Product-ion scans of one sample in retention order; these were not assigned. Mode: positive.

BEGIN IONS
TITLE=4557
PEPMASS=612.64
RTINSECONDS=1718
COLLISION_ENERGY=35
355.10 360
432.00 294
480.37 466
498.34 312
524.32 334
552.74 468
556.61 457
575.90 342
595.14 999
603.06 491
END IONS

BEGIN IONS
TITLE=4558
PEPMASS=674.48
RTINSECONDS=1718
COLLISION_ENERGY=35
509.89 327
512.27 484
554.11 280
568.30 294
603.06 358
610.85 478
617.60 325
629.96 241
656.49 999
657.37 339
END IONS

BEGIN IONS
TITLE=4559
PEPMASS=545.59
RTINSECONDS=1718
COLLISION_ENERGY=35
196.71 55
242.24 43
312.91 123
498.45 999
499.37 52
509.35 66
525.32 41
527.13 79
533.05 88
536.64 81
END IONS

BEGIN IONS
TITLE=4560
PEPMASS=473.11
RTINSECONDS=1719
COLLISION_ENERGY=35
243.99 235
245.13 471
246.04 248
262.26 212
306.24 188
367.28 183
439.80 537
452.99 214
454.17 535
455.14 999
END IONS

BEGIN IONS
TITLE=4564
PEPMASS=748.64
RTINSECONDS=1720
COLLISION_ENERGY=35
244.75 519
348.33 497
401.68 763
409.10 650
544.93 441
586.24 658
605.17 509
672.65 954
705.15 999
740.13 610
END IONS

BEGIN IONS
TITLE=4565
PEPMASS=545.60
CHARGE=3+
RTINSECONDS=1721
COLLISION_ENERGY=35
498.40 356
500.57 41
534.01 38
597.45 44
648.31 34
661.97 293
697.64 826
718.21 33
747.06 999
782.60 50
END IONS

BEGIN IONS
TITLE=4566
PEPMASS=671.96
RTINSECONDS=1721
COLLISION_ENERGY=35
412.87 192
430.13 993
506.45 480
533.05 233
536.43 612
607.49 221
618.56 578
623.25 208
639.99 772
654.26 999
END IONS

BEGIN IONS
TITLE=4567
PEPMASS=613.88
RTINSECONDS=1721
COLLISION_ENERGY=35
334.96 576
355.36 779
384.97 314
431.90 404
434.15 360
481.24 529
552.01 640
585.57 314
590.54 592
595.51 999
END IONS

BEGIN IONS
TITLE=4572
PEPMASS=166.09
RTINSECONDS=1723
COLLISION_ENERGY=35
119.90 999
148.90 48
END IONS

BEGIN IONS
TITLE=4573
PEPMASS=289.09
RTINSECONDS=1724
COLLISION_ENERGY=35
126.88 999
271.07 32
END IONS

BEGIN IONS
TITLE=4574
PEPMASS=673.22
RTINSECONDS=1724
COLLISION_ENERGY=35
430.29 999
431.47 518
489.20 531
508.04 495
526.98 501
552.84 632
619.53 575
624.80 494
629.56 813
655.71 439
END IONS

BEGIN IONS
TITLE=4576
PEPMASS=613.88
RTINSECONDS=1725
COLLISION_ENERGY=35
355.19 439
432.15 393
484.29 856
505.13 644
571.05 796
578.84 739
583.04 999
595.43 610
596.25 519
598.50 437
END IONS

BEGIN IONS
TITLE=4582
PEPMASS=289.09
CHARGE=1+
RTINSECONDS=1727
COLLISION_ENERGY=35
126.86 999
271.04 11
END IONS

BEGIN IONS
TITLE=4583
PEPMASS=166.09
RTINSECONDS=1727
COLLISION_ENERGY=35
119.88 999
148.96 46
END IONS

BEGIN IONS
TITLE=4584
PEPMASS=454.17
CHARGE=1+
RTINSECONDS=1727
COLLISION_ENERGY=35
216.03 195
289.12 240
291.86 225
396.62 174
408.18 196
415.32 166
435.63 203
436.31 192
438.44 501
445.10 999
END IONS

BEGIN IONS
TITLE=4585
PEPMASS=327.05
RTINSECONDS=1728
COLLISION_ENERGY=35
174.95 222
233.13 140
250.91 999
260.66 139
269.20 275
270.15 843
281.80 91
288.19 103
308.08 102
309.03 460
END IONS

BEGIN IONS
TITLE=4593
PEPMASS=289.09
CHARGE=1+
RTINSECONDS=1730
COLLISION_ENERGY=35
126.90 999
END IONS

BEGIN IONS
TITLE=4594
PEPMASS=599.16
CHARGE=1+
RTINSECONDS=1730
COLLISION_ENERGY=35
311.13 999
END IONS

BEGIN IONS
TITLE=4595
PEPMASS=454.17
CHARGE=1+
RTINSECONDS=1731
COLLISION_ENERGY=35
213.03 235
256.38 438
289.03 476
308.09 215
353.04 390
392.10 384
423.43 452
425.53 234
436.23 999
444.85 609
END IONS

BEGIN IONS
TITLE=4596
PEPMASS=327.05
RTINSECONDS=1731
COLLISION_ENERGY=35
132.96 176
174.93 212
214.38 150
232.96 164
250.88 999
269.25 481
270.17 786
286.13 167
308.21 278
309.21 561
END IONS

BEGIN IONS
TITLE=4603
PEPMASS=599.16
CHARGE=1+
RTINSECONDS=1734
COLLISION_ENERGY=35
311.05 999
END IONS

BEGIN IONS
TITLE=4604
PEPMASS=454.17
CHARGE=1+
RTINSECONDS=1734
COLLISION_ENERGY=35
236.90 544
257.98 394
274.02 622
289.00 999
381.70 990
397.16 765
399.95 780
405.41 789
407.77 513
445.47 748
END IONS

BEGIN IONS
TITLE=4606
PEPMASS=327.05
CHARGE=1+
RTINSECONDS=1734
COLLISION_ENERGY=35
174.83 137
215.11 92
233.08 131
239.02 89
250.89 999
269.28 444
270.22 671
290.27 80
308.97 454
318.04 124
END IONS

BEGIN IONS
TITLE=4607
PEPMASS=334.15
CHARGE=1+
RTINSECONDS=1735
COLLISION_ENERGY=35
116.96 31
192.90 40
284.88 18
289.00 999
292.92 20
296.04 29
303.64 22
304.31 27
315.99 35
324.48 20
END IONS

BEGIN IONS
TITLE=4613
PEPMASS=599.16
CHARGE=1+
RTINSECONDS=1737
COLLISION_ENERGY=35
311.07 999
END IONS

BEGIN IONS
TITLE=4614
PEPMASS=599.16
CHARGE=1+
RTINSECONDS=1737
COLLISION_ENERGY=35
186.09 17
311.03 999
312.07 930
432.18 33
434.65 23
437.40 26
438.20 17
443.53 25
581.96 21
591.54 25
END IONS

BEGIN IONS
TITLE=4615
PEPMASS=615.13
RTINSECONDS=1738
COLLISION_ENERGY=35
327.13 699
450.18 540
482.92 373
499.33 360
561.81 999
568.88 561
597.24 907
602.54 778
603.60 403
605.99 643
END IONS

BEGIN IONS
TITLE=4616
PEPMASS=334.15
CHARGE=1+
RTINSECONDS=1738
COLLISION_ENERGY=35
193.01 30
271.29 17
284.54 27
288.98 999
297.11 18
304.22 28
315.14 20
316.17 99
317.34 28
324.93 25
END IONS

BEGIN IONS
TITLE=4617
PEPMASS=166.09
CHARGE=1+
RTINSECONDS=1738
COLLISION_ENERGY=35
119.89 999
148.95 43
END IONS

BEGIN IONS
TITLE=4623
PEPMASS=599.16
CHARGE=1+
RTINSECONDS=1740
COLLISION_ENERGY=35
193.31 30
311.05 999
312.17 928
397.36 17
466.04 33
504.25 18
573.85 18
581.74 41
582.48 23
585.56 45
END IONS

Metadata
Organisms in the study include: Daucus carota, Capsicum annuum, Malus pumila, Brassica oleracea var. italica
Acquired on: LTQ-FT (Thermo Fisher Scientific)
This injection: isolate: KDRI2022_SE62_KP003; tissue: root; organism: Daucus carota
Dataset: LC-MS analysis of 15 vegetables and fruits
